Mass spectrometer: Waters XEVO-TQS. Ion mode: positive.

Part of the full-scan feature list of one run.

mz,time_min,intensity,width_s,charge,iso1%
145.977,3.96,2.0e6,24,-,-
131.184,3.99,1.6e7,22,-,-
130.736,3.99,1.2e7,33,-,-
131.440,3.99,6.2e6,18,-,-
127.726,3.99,4.9e6,29,-,-
113.125,3.99,4.4e6,33,-,-
112.356,3.99,3.9e6,16,-,-
112.740,3.99,3.9e6,37,-,-
97.178,3.99,3.3e6,29,-,-
127.598,3.99,2.9e6,24,-,-
97.114,3.99,2.9e6,41,-,-
112.676,3.99,2.6e6,27,-,-
96.922,3.99,2.4e6,35,-,-
69.320,3.99,2.3e6,102,-,-
252.083,3.99,2.2e6,20,-,-
98.139,4.03,3.7e6,24,-,-
152.829,4.03,3.5e6,65,-,-
98.011,4.03,3.3e6,57,-,-
152.765,4.03,3.2e6,59,-,-
193.748,4.03,3.0e6,24,-,-
98.075,4.03,2.8e6,20,-,-
97.947,4.03,2.4e6,24,-,-
112.612,4.03,2.3e6,10,-,-
239.213,4.03,1.8e6,16,-,-
128.174,4.06,5.7e6,43,-,-
128.366,4.06,4.2e6,33,-,-
195.285,4.06,3.7e6,24,-,-
112.228,4.06,3.3e6,24,-,-
129.839,4.06,3.2e6,49,-,-
128.558,4.06,3.1e6,24,-,-
177.035,4.06,2.9e6,61,-,-
178.572,4.06,2.9e6,53,-,-
130.287,4.06,2.7e6,24,-,-
82.705,4.06,2.2e6,8,-,-
296.009,4.06,2.1e6,20,-,-
195.413,4.06,2.0e6,8,-,-
177.355,4.06,2.0e6,18,-,-
170.631,4.10,3.4e6,59,-,-
111.652,4.10,2.9e6,14,-,-
97.819,4.10,2.8e6,31,-,-
236.395,4.10,2.3e6,22,-,-
236.331,4.10,2.2e6,12,-,-
179.148,4.10,2.1e6,33,-,-
223.653,4.10,2.0e6,20,-,-
68.487,4.10,2.0e6,20,-,-
176.587,4.10,1.9e6,27,-,-
111.075,4.13,1.4e7,12,-,-
111.203,4.13,1.4e7,10,-,-
110.947,4.13,1.4e7,24,-,-
110.883,4.13,1.3e7,14,-,-
111.139,4.13,1.2e7,10,-,-
111.331,4.13,1.2e7,12,-,-
111.011,4.13,1.1e7,10,-,-
111.267,4.13,1.0e7,12,-,-
110.627,4.13,9.9e6,16,-,-
111.396,4.13,7.2e6,16,-,-
127.982,4.13,6.3e6,29,-,-
128.302,4.13,5.2e6,45,-,-
112.036,4.13,4.8e6,22,-,-
118.312,4.13,4.1e6,31,-,-
221.604,4.13,3.4e6,47,-,-
224.485,4.13,2.7e6,29,-,-
223.333,4.13,2.3e6,20,-,-
55.807,4.13,2.1e6,57,-,-
171.464,4.13,2.1e6,35,-,-
238.893,4.13,2.0e6,16,-,-
130.928,4.16,1.3e7,22,-,-
182.030,4.16,1.1e7,14,-,-
182.158,4.16,1.1e7,14,-,-
181.774,4.16,9.8e6,12,-,-
181.966,4.16,9.1e6,18,-,-
182.094,4.16,9.0e6,16,-,-
181.902,4.16,8.6e6,16,-,-
182.222,4.16,8.4e6,14,-,-
182.286,4.16,8.2e6,18,-,-
182.350,4.16,7.9e6,16,-,-
182.414,4.16,7.3e6,22,-,-
181.710,4.16,7.0e6,18,-,-
86.996,4.16,6.1e6,29,-,-
182.542,4.16,5.0e6,12,-,-
181.646,4.16,4.9e6,18,-,-
128.622,4.16,3.6e6,39,-,-
222.820,4.16,3.1e6,20,-,-
177.227,4.16,3.0e6,51,-,-
182.670,4.16,3.0e6,10,-,-
182.734,4.16,2.6e6,10,-,-
223.204,4.16,2.5e6,18,-,-
183.246,4.16,2.5e6,20,-,-
296.201,4.16,2.2e6,12,-,-
182.798,4.16,2.0e6,12,-,-
182.990,4.16,1.8e6,10,-,-
388.082,4.16,1.6e6,10,-,-
181.838,4.20,9.6e6,16,-,-
182.478,4.20,7.1e6,16,-,-
221.732,4.20,4.4e6,261,-,-
194.709,4.20,2.6e6,112,-,-
177.163,4.20,2.4e6,51,-,-
181.582,4.20,2.2e6,39,-,-
198.935,4.20,2.1e6,39,-,-
156.095,4.20,1.9e6,20,-,-
